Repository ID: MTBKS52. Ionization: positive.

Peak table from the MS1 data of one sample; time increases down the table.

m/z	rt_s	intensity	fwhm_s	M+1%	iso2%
591.570	1037	3.7e1	13	-	-
674.658	1037	3.2e1	3	70	-
611.637	1037	1.9e1	5	-	-
539.518	1037	1.8e1	4	-	-
575.526	1037	3.2e1	4	-	-
640.605	1037	3.0e1	5	-	-
584.610	1037	2.1e1	2	-	-
331.214	1037	1.1e1	4	-	-
514.562	1037	8.1e0	4	-	-
628.581	1038	3.3e1	6	-	-
645.616	1038	3.1e1	5	-	-
589.556	1038	3.0e1	6	-	-
522.501	1038	2.7e1	7	-	-
637.640	1038	2.4e1	4	-	-
419.335	1038	1.5e1	5	-	-
652.656	1038	3.9e1	6	-	-
600.560	1038	2.4e1	6	-	-
265.968	1038	2.1e1	4	-	-
547.493	1039	2.1e1	6	-	-
751.536	1039	1.4e1	4	-	-
697.633	1039	1.2e1	2	-	-
399.320	1039	3.5e1	3	-	-
550.536	1039	3.4e1	4	-	-
494.471	1039	1.7e1	5	-	-
693.610	1039	9.1e0	5	-	-
581.603	1040	3.0e1	4	-	-
587.522	1040	2.7e1	5	-	-
215.128	1040	1.8e1	8	-	-
170.101	1040	1.5e1	4	-	-
111.022	1040	1.0e1	7	-	-
623.635	1040	3.1e1	4	-	-
226.956	1040	3.1e1	9	-	-
540.556	1040	3.1e1	5	-	-
487.374	1040	2.6e1	4	-	-
507.464	1040	1.9e1	3	-	-
713.663	1040	1.3e1	5	-	-
362.931	1040	8.1e0	4	-	-
579.552	1041	3.2e1	5	-	-
615.560	1041	2.8e1	3	-	-
617.581	1041	3.1e1	5	-	-
